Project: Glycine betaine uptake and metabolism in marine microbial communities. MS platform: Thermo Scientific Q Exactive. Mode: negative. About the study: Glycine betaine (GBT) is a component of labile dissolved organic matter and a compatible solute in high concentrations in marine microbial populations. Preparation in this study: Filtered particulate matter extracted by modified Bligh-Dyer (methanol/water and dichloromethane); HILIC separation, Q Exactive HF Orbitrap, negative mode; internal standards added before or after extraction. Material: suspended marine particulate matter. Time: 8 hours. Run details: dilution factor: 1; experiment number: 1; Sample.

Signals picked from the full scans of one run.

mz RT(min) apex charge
159.0668 13.06 3.7e5 -
138.0663 13.06 3.4e5 -
110.0348 13.06 2.8e5 -
189.0776 13.06 2.5e5 -
198.0781 13.06 2.0e5 -
146.0714 13.06 1.9e5 -
187.0618 13.06 1.9e5 -
144.0558 13.06 1.8e5 -
149.0460 13.06 1.8e5 -
111.0190 13.06 1.2e5 -
96.0555 13.06 1.0e5 -
227.9157 13.08 1.3e5 -
100.9845 13.09 3.0e5 -
60.9738 13.09 1.5e5 -
129.0547 13.09 1.2e5 -
175.0619 13.11 2.3e5 -
97.0396 13.11 2.1e5 -
115.0026 13.11 1.6e5 -
412.8500 13.11 1.3e5 -
330.8719 13.11 1.2e5 -
165.0776 13.11 1.0e5 -
131.0354 13.12 4.1e5 -
60.9565 13.14 3.3e5 -
227.9801 13.14 1.9e5 -
88.0028 13.14 1.6e5 -
92.0494 13.14 1.5e5 -
105.9348 13.14 1.1e5 -
162.9593 13.15 4.4e5 -
152.9854 13.15 2.3e5 -
76.9902 13.15 1.1e5 -
350.8681 13.17 1.5e5 -
60.9668 13.19 2.5e5 -
255.9010 13.19 2.0e5 3
275.1254 13.19 1.6e5 -
135.9441 13.22 3.3e5 -
171.1383 13.22 1.3e5 -
333.8808 13.22 9.5e4 -
78.9176 13.22 8.8e4 -
103.9978 13.25 4.5e5 -
85.0283 13.25 1.2e5 -
74.0235 13.27 2.0e5 -
228.9317 13.28 4.1e5 -
235.9044 13.28 1.9e5 -
244.9036 13.30 2.4e5 -
173.0825 13.30 1.4e5 -
164.9387 13.30 9.2e4 -
262.9077 13.32 3.8e5 -
61.0033 13.32 3.6e5 -
60.9782 13.32 2.8e5 -
129.0548 13.32 1.7e5 -
132.9833 13.32 1.3e5 -
412.8495 13.32 1.2e5 -
122.9665 13.33 3.2e5 -
196.9352 13.33 1.6e5 -
100.0393 13.33 9.5e4 -
121.0397 13.33 9.4e4 -
112.9981 13.35 1.5e5 -
300.8945 13.35 1.1e5 -
141.0005 13.35 9.0e4 -
246.9299 13.36 3.7e5 -
188.9388 13.36 3.3e5 -
188.9538 13.36 2.2e5 -
227.9774 13.36 2.2e5 -
114.9352 13.36 2.2e5 -
314.8817 13.36 1.1e5 -
172.9763 13.36 9.9e4 -
297.8860 13.38 2.1e5 -
294.9038 13.38 1.8e5 -
129.0911 13.38 1.4e5 -
247.9122 13.41 2.4e5 -
264.9001 13.41 9.2e4 -
94.9919 13.43 3.6e5 -
148.9610 13.44 2.8e5 -
177.0776 13.44 2.4e5 -
60.9667 13.44 1.7e5 -
114.0186 13.44 1.2e5 -
296.8831 13.44 1.2e5 -
180.9574 13.46 5.0e5 -
147.0667 13.46 2.6e5 -
198.0781 13.46 1.9e5 -
301.1633 13.46 1.6e5 -
96.0079 13.46 1.2e5 -
166.9567 13.48 1.8e5 -
60.9779 13.48 1.4e5 -
116.9334 13.48 1.1e5 -
134.0350 13.49 6.0e5 -
148.0507 13.49 5.8e5 -
163.0617 13.49 5.7e5 -
131.0353 13.49 5.6e5 -
82.0286 13.49 5.5e5 -
157.0512 13.49 5.2e5 -
122.0349 13.49 5.1e5 -
130.0401 13.49 4.8e5 -
107.0240 13.49 4.4e5 -
162.0666 13.49 3.3e5 -
95.0239 13.49 3.2e5 -
65.9972 13.49 2.9e5 -
111.0553 13.49 2.8e5 -
108.0192 13.49 2.4e5 -
111.0189 13.49 1.4e5 -
